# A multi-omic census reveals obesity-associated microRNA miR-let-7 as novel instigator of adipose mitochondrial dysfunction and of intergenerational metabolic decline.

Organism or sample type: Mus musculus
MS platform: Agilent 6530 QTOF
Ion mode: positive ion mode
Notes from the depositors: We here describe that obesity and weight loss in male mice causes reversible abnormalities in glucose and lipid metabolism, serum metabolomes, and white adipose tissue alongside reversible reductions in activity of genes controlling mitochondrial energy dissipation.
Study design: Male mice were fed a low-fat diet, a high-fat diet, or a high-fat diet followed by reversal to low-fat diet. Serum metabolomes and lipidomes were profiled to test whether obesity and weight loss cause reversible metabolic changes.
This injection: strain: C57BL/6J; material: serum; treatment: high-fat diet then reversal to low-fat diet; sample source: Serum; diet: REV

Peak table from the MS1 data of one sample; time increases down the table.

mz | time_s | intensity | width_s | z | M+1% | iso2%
316.987 | 277 | 1.5e3 | 2 | - | - | -
301.021 | 277 | 1.3e3 | 2 | - | - | -
493.229 | 277 | 9.9e2 | 2 | - | - | -
733.901 | 277 | 1.4e3 | 2 | 2 | 59 | -
714.341 | 277 | 1.0e3 | 2 | - | - | -
144.983 | 278 | 2.4e3 | 19 | - | - | -
326.159 | 278 | 2.3e3 | 2 | - | - | -
692.369 | 278 | 1.4e3 | 3 | - | - | -
174.114 | 278 | 1.2e3 | 2 | - | - | -
664.332 | 278 | 1.0e3 | 2 | - | - | -
327.159 | 278 | 9.2e2 | 1 | - | - | -
145.045 | 278 | 9.2e2 | 7 | - | - | -
195.991 | 278 | 6.8e2 | 3 | - | - | -
179.994 | 278 | 9.5e2 | 2 | - | - | -
103.956 | 278 | 9.0e2 | 20 | - | - | -
548.326 | 278 | 8.8e2 | 2 | - | - | -
223.991 | 278 | 8.2e2 | 5 | - | - | -
159.003 | 278 | 7.7e2 | 9 | - | - | -
652.412 | 279 | 4.0e3 | 2 | 1 | 36 | 11
84.960 | 279 | 8.1e2 | 14 | - | - | -
110.011 | 279 | 7.9e2 | 9 | - | - | -
316.210 | 279 | 7.3e2 | 3 | - | - | -
622.361 | 279 | 2.1e3 | 2 | 1 | 36 | -
627.317 | 279 | 9.6e2 | 3 | - | - | -
318.184 | 279 | 1.4e3 | 2 | - | - | -
295.122 | 279 | 1.4e3 | 3 | - | - | -
475.326 | 279 | 1.4e3 | 2 | - | - | -
154.969 | 279 | 9.6e2 | 3 | - | - | -
199.096 | 279 | 7.9e2 | 8 | - | - | -
953.456 | 279 | 7.4e2 | 2 | - | - | -
627.978 | 280 | 2.0e3 | 3 | 3 | 115 | -
449.179 | 280 | 1.2e3 | 2 | 1 | 37 | -
351.129 | 280 | 7.9e2 | 2 | - | - | -
167.013 | 280 | 1.1e3 | 8 | - | - | -
179.990 | 280 | 1.0e3 | 6 | - | - | -
123.116 | 280 | 7.9e2 | 5 | - | - | -
130.045 | 280 | 6.8e2 | 6 | - | - | -
81.071 | 280 | 2.0e3 | 4 | - | - | -
632.345 | 280 | 1.4e3 | 2 | 1 | 36 | -
532.297 | 280 | 1.2e3 | 2 | - | - | -
327.165 | 280 | 7.6e2 | 2 | - | - | -
304.212 | 281 | 2.2e3 | 2 | - | - | -
190.032 | 281 | 7.2e2 | 4 | - | - | -
156.040 | 281 | 7.2e2 | 5 | - | - | -
195.994 | 281 | 7.2e2 | 8 | - | - | -
76.040 | 281 | 2.1e3 | 2 | - | - | -
158.963 | 281 | 1.5e3 | 6 | - | - | -
136.050 | 281 | 1.4e3 | 4 | - | - | -
1045.537 | 281 | 3.1e3 | 2 | 1 | 55 | 24
696.436 | 281 | 2.4e3 | 2 | 1 | 28 | -
666.390 | 281 | 1.5e3 | 2 | 1 | 30 | -
207.060 | 281 | 1.3e3 | 8 | - | - | -
523.781 | 281 | 7.4e2 | 2 | - | - | -
348.722 | 281 | 6.7e2 | 1 | - | - | -
251.104 | 282 | 2.1e3 | 2 | - | - | -
523.272 | 282 | 1.2e3 | 2 | - | - | -
389.182 | 282 | 1.1e3 | 3 | - | - | -
68.994 | 282 | 1.1e3 | 2 | - | - | -
359.716 | 282 | 1.0e3 | 1 | - | - | -
229.042 | 282 | 3.4e3 | 7 | - | - | -
352.165 | 282 | 2.0e3 | 2 | 1 | 39 | -
169.085 | 282 | 1.8e3 | 2 | - | - | -
614.343 | 282 | 1.2e3 | 2 | 2 | 106 | -
128.108 | 282 | 1.4e3 | 2 | - | - | -
127.110 | 282 | 9.4e2 | 1 | - | - | -
156.101 | 282 | 1.5e3 | 1 | - | - | -
209.075 | 282 | 8.7e2 | 3 | - | - | -
419.318 | 282 | 7.4e2 | 7 | - | - | -
196.099 | 282 | 7.4e2 | 2 | - | - | -
947.566 | 283 | 3.7e3 | 2 | 1 | 53 | -
827.389 | 283 | 1.2e3 | 2 | - | - | -
801.351 | 283 | 3.5e3 | 2 | 2 | 62 | -
474.787 | 283 | 2.0e3 | 2 | - | - | -
417.130 | 283 | 1.5e3 | 2 | - | - | -
330.203 | 283 | 1.1e3 | 1 | - | - | -
849.373 | 283 | 9.2e2 | 2 | 1 | 76 | -
439.113 | 283 | 8.4e2 | 3 | - | - | -
576.316 | 283 | 8.2e2 | 2 | - | - | -
328.119 | 283 | 1.8e3 | 2 | - | - | -
740.461 | 283 | 1.3e3 | 2 | 1 | 32 | -
413.212 | 283 | 9.6e2 | 3 | - | - | -
812.345 | 283 | 9.3e2 | 2 | - | - | -
271.145 | 283 | 7.4e2 | 2 | - | - | -
395.149 | 283 | 7.1e2 | 3 | - | - | -
309.126 | 284 | 8.6e2 | 3 | - | - | -
861.379 | 284 | 8.4e2 | 2 | - | - | -
274.180 | 284 | 2.6e3 | 2 | - | - | -
127.112 | 284 | 1.8e3 | 4 | - | - | -
371.137 | 284 | 1.7e3 | 4 | - | - | -
324.992 | 284 | 1.1e3 | 2 | - | - | -
167.011 | 284 | 1.1e3 | 2 | - | - | -
736.822 | 284 | 7.9e2 | 1 | 2 | 87 | -
943.989 | 285 | 1.1e3 | 10 | - | - | -
110.013 | 285 | 6.8e2 | 3 | - | - | -
157.085 | 285 | 2.0e3 | 2 | - | - | -
109.100 | 285 | 1.8e3 | 4 | - | - | -
270.042 | 285 | 1.2e3 | 2 | - | - | -
785.726 | 285 | 7.6e2 | 2 | 3 | 120 | -
68.995 | 285 | 7.2e2 | 5 | - | - | -
146.980 | 285 | 1.4e3 | 9 | - | - | -
341.129 | 285 | 1.1e3 | 3 | - | - | -
116.978 | 285 | 7.2e2 | 3 | - | - | -
428.244 | 285 | 6.9e2 | 2 | - | - | -
403.736 | 285 | 6.8e2 | 2 | - | - | -
182.190 | 286 | 1.9e3 | 2 | - | - | -
460.171 | 286 | 1.4e3 | 2 | - | - | -
136.053 | 286 | 8.0e2 | 3 | - | - | -
172.957 | 286 | 7.0e2 | 2 | - | - | -
784.484 | 286 | 6.9e2 | 2 | - | - | -
373.105 | 286 | 2.6e3 | 2 | - | - | -
483.140 | 286 | 1.8e3 | 1 | - | - | -
310.165 | 286 | 1.3e3 | 2 | - | - | -
255.122 | 286 | 9.4e2 | 2 | - | - | -
90.506 | 286 | 8.7e2 | 4 | - | - | -
144.982 | 286 | 2.0e3 | 7 | - | - | -
930.491 | 286 | 8.1e2 | 3 | 1 | 50 | -
178.126 | 286 | 7.6e2 | 3 | - | - | -
701.307 | 286 | 6.8e2 | 1 | - | - | -
720.896 | 286 | 6.8e2 | 3 | - | - | -
358.268 | 287 | 2.1e3 | 3 | - | - | -
367.031 | 287 | 1.1e3 | 4 | - | - | -
423.275 | 287 | 6.7e2 | 2 | - | - | -
377.058 | 287 | 1.6e3 | 2 | - | - | -
402.017 | 287 | 1.1e3 | 3 | - | - | -
985.212 | 288 | 3.2e3 | 3 | 1 | 52 | -
349.065 | 288 | 3.0e3 | 2 | - | - | -
77.040 | 288 | 2.7e3 | 3 | - | - | -
124.999 | 288 | 1.6e3 | 3 | - | - | -
957.209 | 288 | 1.6e3 | 2 | - | - | -
941.236 | 288 | 1.2e3 | 2 | 1 | 52 | 96
801.441 | 288 | 1.1e3 | 3 | - | - | -
420.151 | 288 | 1.1e3 | 2 | - | - | -
1027.097 | 288 | 1.1e3 | 2 | 1 | 52 | -
676.664 | 288 | 1.1e3 | 2 | 3 | 135 | -
1011.143 | 288 | 1.0e3 | 2 | - | - | -
972.183 | 288 | 9.9e2 | 2 | - | - | -
169.027 | 288 | 8.8e2 | 2 | - | - | -
665.102 | 288 | 7.3e2 | 2 | - | - | -
980.188 | 288 | 7.1e2 | 2 | - | - | -
995.167 | 288 | 3.6e3 | 2 | 1 | 42 | -
173.025 | 288 | 3.1e3 | 3 | - | - | -
165.090 | 288 | 2.3e3 | 3 | - | - | -
689.083 | 288 | 2.2e3 | 2 | 1 | 36 | -
209.121 | 288 | 1.7e3 | 3 | - | - | -
1001.184 | 288 | 1.1e3 | 2 | 1 | 46 | 52
979.199 | 288 | 1.1e3 | 2 | - | - | -
675.113 | 288 | 9.2e2 | 3 | - | - | -
745.194 | 288 | 8.5e2 | 2 | - | - | -
349.062 | 288 | 2.9e3 | 3 | - | - | -
209.116 | 288 | 2.2e3 | 3 | - | - | -
1025.478 | 288 | 1.2e3 | 2 | 2 | 83 | -
147.080 | 288 | 1.1e3 | 3 | - | - | -
601.267 | 288 | 8.9e2 | 3 | - | - | -
679.126 | 289 | 1.5e3 | 3 | - | - | -
352.064 | 289 | 7.3e2 | 4 | - | - | -
702.049 | 289 | 7.0e2 | 3 | - | - | -
406.704 | 289 | 1.9e3 | 2 | - | - | -
811.617 | 289 | 1.3e3 | 2 | - | - | -
922.326 | 289 | 9.0e2 | 3 | - | - | -
220.137 | 290 | 3.3e3 | 2 | - | - | -
281.174 | 290 | 2.6e3 | 2 | - | - | -
480.965 | 290 | 1.8e3 | 2 | - | - | -
473.221 | 290 | 1.4e3 | 3 | - | - | -
477.212 | 290 | 1.0e3 | 2 | - | - | -
971.416 | 290 | 8.8e2 | 2 | 2 | 90 | -
702.200 | 290 | 8.0e2 | 4 | - | - | -
701.876 | 290 | 7.3e2 | 4 | - | - | -
635.622 | 290 | 2.8e3 | 2 | - | - | -
480.719 | 290 | 1.8e3 | 3 | - | - | -
963.432 | 290 | 1.6e3 | 2 | 2 | 117 | -
676.195 | 290 | 8.7e2 | 3 | - | - | -
965.430 | 290 | 7.4e2 | 2 | - | - | -
1013.549 | 290 | 6.8e2 | 4 | - | - | -
897.936 | 290 | 3.1e3 | 2 | 2 | 80 | -
966.430 | 290 | 1.9e3 | 2 | 2 | 76 | -
924.024 | 290 | 1.0e3 | 2 | - | - | -
598.964 | 290 | 9.6e2 | 2 | 3 | 158 | -
908.927 | 290 | 7.4e2 | 3 | - | - | -
601.757 | 290 | 6.9e2 | 3 | - | - | -
476.968 | 291 | 1.1e3 | 2 | - | - | -
174.113 | 291 | 3.1e3 | 2 | - | - | -
461.155 | 291 | 2.4e3 | 2 | - | - | -
483.139 | 291 | 2.2e3 | 2 | - | - | -
137.132 | 291 | 1.5e3 | 3 | - | - | -
140.069 | 291 | 8.3e2 | 3 | - | - | -
439.172 | 291 | 1.6e3 | 2 | - | - | -
1004.964 | 292 | 6.9e2 | 1 | - | - | -
245.139 | 292 | 3.4e3 | 2 | - | - | -
655.662 | 292 | 3.0e3 | 2 | 3 | 108 | -
993.985 | 292 | 2.4e3 | 2 | 2 | 106 | -
481.241 | 292 | 1.8e3 | 2 | 1 | 35 | -
995.495 | 292 | 9.0e2 | 2 | - | - | -
120.079 | 292 | 8.3e2 | 3 | - | - | -
262.110 | 292 | 7.5e2 | 2 | - | - | -
864.414 | 292 | 7.4e2 | 2 | - | - | -
208.098 | 292 | 2.5e3 | 2 | - | - | -
818.746 | 292 | 1.6e3 | 2 | 3 | 91 | -
985.638 | 293 | 2.3e3 | 3 | - | - | -
860.548 | 293 | 1.7e3 | 2 | - | - | -
860.796 | 293 | 1.2e3 | 3 | - | - | -
354.156 | 293 | 3.6e3 | 2 | - | - | -
116.070 | 293 | 3.1e3 | 2 | - | - | -
395.148 | 293 | 1.7e3 | 2 | - | - | -
773.741 | 293 | 6.7e2 | 2 | - | - | -
1039.928 | 293 | 1.1e3 | 3 | - | - | -
915.582 | 293 | 1.1e3 | 1 | - | - | -
184.134 | 293 | 6.9e2 | 2 | - | - | -
981.473 | 294 | 3.1e3 | 3 | - | - | -
915.730 | 294 | 1.3e3 | 2 | - | - | -
304.191 | 294 | 3.1e3 | 2 | - | - | -
981.749 | 294 | 2.1e3 | 1 | - | - | -
392.251 | 294 | 8.8e2 | 3 | - | - | -
1004.058 | 294 | 1.3e3 | 2 | - | - | -
76.040 | 294 | 1.2e3 | 1 | - | - | -
389.075 | 295 | 2.0e3 | 6 | - | - | -
701.235 | 296 | 4.1e3 | 3 | 1 | 33 | 9
137.133 | 296 | 1.2e3 | 3 | - | - | -
792.342 | 296 | 9.8e2 | 2 | 2 | 57 | -
247.107 | 296 | 1.6e3 | 2 | - | - | -
375.106 | 297 | 7.4e2 | 5 | - | - | -
1021.654 | 298 | 1.0e3 | 4 | - | - | -
968.691 | 298 | 9.4e2 | 2 | - | - | -
968.896 | 298 | 7.1e2 | 3 | - | - | -
1021.505 | 299 | 1.3e3 | 3 | - | - | -
461.155 | 299 | 1.2e3 | 2 | - | - | -
968.494 | 299 | 8.7e2 | 3 | - | - | -
307.095 | 299 | 7.1e2 | 7 | - | - | -
304.177 | 299 | 1.9e3 | 2 | - | - | -
326.157 | 300 | 1.6e3 | 2 | - | - | -
122.055 | 300 | 1.3e3 | 6 | - | - | -
505.188 | 300 | 1.1e3 | 3 | - | - | -
209.117 | 301 | 9.3e2 | 2 | - | - | -
811.267 | 301 | 2.7e3 | 2 | 1 | 44 | 30
125.000 | 301 | 2.3e3 | 2 | - | - | -
449.064 | 301 | 2.3e3 | 4 | - | - | -
165.090 | 301 | 9.9e2 | 2 | - | - | -
217.053 | 301 | 9.7e2 | 3 | - | - | -
121.139 | 301 | 9.4e2 | 3 | - | - | -
455.086 | 301 | 8.2e2 | 4 | - | - | -
849.223 | 301 | 3.8e3 | 2 | 1 | 40 | 25
843.204 | 301 | 3.2e3 | 2 | 1 | 33 | 20
827.234 | 301 | 2.5e3 | 2 | 1 | 36 | -
337.162 | 301 | 9.9e2 | 3 | - | - | -
225.037 | 301 | 9.2e2 | 2 | - | - | -
845.633 | 302 | 1.2e3 | 3 | - | - | -
423.199 | 302 | 1.4e3 | 2 | - | - | -
867.368 | 302 | 2.0e3 | 2 | 1 | 41 | -
845.836 | 302 | 1.1e3 | 3 | - | - | -
846.034 | 302 | 1.1e3 | 3 | - | - | -
505.181 | 303 | 1.6e3 | 2 | - | - | -
673.231 | 303 | 7.2e2 | 4 | - | - | -
100.076 | 303 | 1.4e3 | 8 | - | - | -
846.241 | 303 | 7.8e2 | 2 | - | - | -
923.013 | 304 | 1.8e3 | 20 | - | - | -
549.204 | 304 | 1.3e3 | 3 | - | - | -
1033.735 | 305 | 2.0e3 | 3 | - | - | -
260.165 | 305 | 1.9e3 | 1 | - | - | -
171.099 | 305 | 8.7e2 | 2 | - | - | -
464.163 | 305 | 1.4e3 | 2 | - | - | -
937.277 | 305 | 3.5e3 | 2 | - | - | -
931.257 | 305 | 2.5e3 | 2 | - | - | -
125.000 | 305 | 2.1e3 | 2 | - | - | -
165.090 | 305 | 1.6e3 | 1 | - | - | -
499.115 | 305 | 1.2e3 | 2 | - | - | -
939.280 | 305 | 8.1e2 | 2 | - | - | -
493.094 | 306 | 2.4e3 | 3 | - | - | -
169.026 | 306 | 9.5e2 | 2 | - | - | -
122.057 | 306 | 1.3e3 | 6 | - | - | -
381.189 | 306 | 9.6e2 | 2 | - | - | -
970.698 | 306 | 2.1e3 | 1 | - | - | -
137.132 | 306 | 1.1e3 | 2 | - | - | -
968.914 | 308 | 1.9e3 | 3 | - | - | -
968.698 | 308 | 2.8e3 | 3 | - | - | -
968.793 | 308 | 2.7e3 | 2 | - | - | -
1009.354 | 310 | 3.9e3 | 2 | 1 | 53 | -
500.228 | 310 | 1.3e3 | 2 | 1 | 44 | -
1025.325 | 310 | 8.8e2 | 2 | 1 | 77 | -
537.119 | 310 | 2.2e3 | 3 | 1 | 26 | -
543.138 | 310 | 1.6e3 | 2 | 1 | 26 | -
462.162 | 310 | 1.3e3 | 2 | - | - | -
98.983 | 310 | 6.7e2 | 7 | - | - | -
957.419 | 311 | 7.2e2 | 2 | - | - | -
185.116 | 311 | 1.6e3 | 2 | - | - | -
77.038 | 311 | 8.3e2 | 8 | - | - | -
163.132 | 312 | 3.8e3 | 3 | - | - | -
288.216 | 312 | 1.0e3 | 2 | - | - | -
107.072 | 312 | 8.1e2 | 2 | - | - | -
536.762 | 312 | 2.8e3 | 2 | 2 | 70 | -
581.145 | 312 | 2.8e3 | 3 | 1 | 31 | -
587.162 | 312 | 2.4e3 | 3 | 1 | 28 | -
125.000 | 312 | 1.9e3 | 2 | - | - | -
586.803 | 313 | 9.1e2 | 2 | - | - | -
417.133 | 313 | 8.5e2 | 2 | - | - | -
586.294 | 314 | 9.8e2 | 2 | - | - | -
89.510 | 314 | 6.8e2 | 5 | - | - | -
625.171 | 315 | 2.4e3 | 2 | 1 | 30 | 15
617.220 | 315 | 1.9e3 | 2 | - | - | -
631.189 | 315 | 4.1e3 | 3 | 1 | 25 | -
313.095 | 315 | 9.7e2 | 2 | - | - | -
305.104 | 315 | 7.5e2 | 2 | - | - | -
440.183 | 315 | 6.7e2 | 5 | - | - | -
673.221 | 315 | 7.5e2 | 4 | - | - | -
248.168 | 316 | 1.1e3 | 2 | - | - | -
669.199 | 317 | 1.0e3 | 2 | - | - | -
675.217 | 317 | 2.5e3 | 2 | - | - | -
1000.006 | 317 | 1.8e3 | 2 | 2 | 101 | -
151.095 | 317 | 1.1e3 | 1 | - | - | -
1000.250 | 318 | 2.6e3 | 2 | - | - | -
1000.751 | 318 | 1.1e3 | 2 | - | - | -
1005.749 | 318 | 7.6e2 | 3 | - | - | -
719.245 | 319 | 9.2e2 | 2 | - | - | -
221.081 | 319 | 8.5e2 | 1 | - | - | -
308.148 | 320 | 9.6e2 | 2 | - | - | -
741.285 | 321 | 2.3e3 | 3 | 1 | 39 | -
382.698 | 321 | 1.7e3 | 1 | 2 | 50 | -
385.174 | 322 | 1.6e3 | 2 | - | - | -
785.307 | 322 | 1.1e3 | 2 | - | - | -
139.528 | 322 | 8.3e2 | 2 | - | - | -
89.060 | 322 | 2.6e3 | 2 | - | - | -
246.242 | 323 | 2.0e3 | 2 | - | - | -
808.409 | 323 | 2.3e3 | 3 | 1 | 46 | -
200.128 | 323 | 2.9e3 | 3 | - | - | -
404.713 | 323 | 2.9e3 | 2 | 2 | 45 | -
813.367 | 323 | 1.5e3 | 2 | 1 | 49 | -
346.127 | 324 | 1.3e3 | 2 | - | - | -
251.096 | 324 | 1.0e3 | 2 | - | - | -
116.071 | 324 | 9.9e2 | 3 | - | - | -
158.002 | 324 | 1.5e3 | 12 | - | - | -
426.724 | 324 | 1.3e3 | 2 | - | - | -
505.178 | 324 | 1.0e3 | 4 | - | - | -
439.178 | 324 | 9.1e2 | 4 | - | - | -
461.151 | 324 | 8.8e2 | 2 | - | - | -
429.195 | 324 | 8.1e2 | 2 | - | - | -
182.985 | 325 | 1.1e3 | 9 | - | - | -
118.086 | 325 | 8.2e2 | 5 | - | - | -
262.236 | 325 | 8.0e2 | 1 | - | - | -
252.157 | 325 | 2.6e3 | 2 | - | - | -
230.174 | 325 | 2.2e3 | 2 | - | - | -
212.164 | 325 | 1.5e3 | 2 | - | - | -
151.111 | 326 | 7.5e2 | 2 | - | - | -
89.060 | 327 | 2.8e3 | 3 | - | - | -
209.117 | 327 | 2.0e3 | 2 | - | - | -
139.074 | 327 | 1.7e3 | 2 | - | - | -
133.041 | 327 | 1.6e3 | 2 | - | - | -
103.053 | 327 | 7.7e2 | 2 | - | - | -
311.080 | 327 | 7.3e2 | 2 | - | - | -
147.082 | 327 | 1.2e3 | 2 | - | - | -
141.028 | 327 | 1.1e3 | 2 | - | - | -
274.183 | 328 | 1.7e3 | 2 | - | - | -
114.066 | 328 | 1.0e3 | 20 | - | - | -
593.228 | 328 | 7.9e2 | 3 | - | - | -
585.271 | 328 | 2.0e3 | 2 | - | - | -
253.044 | 328 | 1.4e3 | 2 | - | - | -
304.027 | 329 | 1.6e3 | 2 | - | - | -
793.340 | 329 | 2.1e3 | 2 | - | - | -
147.079 | 330 | 1.7e3 | 6 | - | - | -
316.213 | 330 | 1.2e3 | 2 | - | - | -
105.045 | 330 | 1.0e3 | 2 | - | - | -
155.055 | 330 | 1.2e3 | 2 | - | - | -
258.133 | 331 | 3.5e3 | 2 | - | - | -
241.108 | 331 | 1.8e3 | 2 | - | - | -
205.085 | 331 | 1.4e3 | 2 | - | - | -
133.086 | 332 | 3.8e3 | 7 | 1 | 11 | -
209.117 | 332 | 3.8e3 | 5 | 1 | 14 | -
103.054 | 332 | 9.9e2 | 7 | - | - | -
93.070 | 332 | 1.1e3 | 6 | - | - | -
369.103 | 332 | 8.9e2 | 2 | - | - | -
105.045 | 332 | 8.0e2 | 5 | - | - | -
439.177 | 332 | 7.0e2 | 2 | - | - | -
207.068 | 333 | 1.1e3 | 3 | - | - | -
199.082 | 333 | 1.1e3 | 1 | - | - | -
200.235 | 333 | 8.9e2 | 2 | - | - | -
400.168 | 333 | 6.9e2 | 1 | - | - | -
302.160 | 334 | 4.1e3 | 2 | 1 | 14 | -
307.116 | 334 | 2.6e3 | 2 | - | - | -
285.134 | 334 | 1.3e3 | 2 | - | - | -
203.070 | 334 | 1.2e3 | 2 | - | - | -
221.084 | 334 | 3.8e3 | 2 | 1 | 18 | -
166.094 | 334 | 1.1e3 | 7 | - | - | -
667.269 | 334 | 2.5e3 | 1 | - | - | -
177.112 | 335 | 1.5e3 | 3 | - | - | -
103.051 | 335 | 7.0e2 | 3 | - | - | -
346.186 | 335 | 2.9e3 | 2 | - | - | -
351.142 | 335 | 2.5e3 | 2 | - | - | -
329.162 | 335 | 8.4e2 | 2 | - | - | -
89.508 | 336 | 1.3e3 | 3 | - | - | -
226.145 | 336 | 7.6e2 | 1 | - | - | -
390.212 | 337 | 2.9e3 | 2 | 1 | 19 | -
395.165 | 337 | 1.5e3 | 3 | - | - | -
242.284 | 337 | 7.7e2 | 2 | - | - | -
434.238 | 337 | 3.0e3 | 2 | 1 | 25 | -
122.056 | 337 | 1.8e3 | 3 | - | - | -
579.340 | 337 | 1.4e3 | 2 | - | - | -
617.293 | 338 | 2.6e3 | 2 | 1 | 44 | -
439.190 | 338 | 2.3e3 | 3 | 1 | 21 | -
661.321 | 338 | 8.9e2 | 2 | - | - | -
358.123 | 338 | 2.1e3 | 2 | - | - | -
684.417 | 338 | 4.1e3 | 2 | 1 | 37 | -
645.340 | 338 | 2.7e3 | 2 | - | - | -
478.266 | 338 | 2.2e3 | 2 | - | - | -
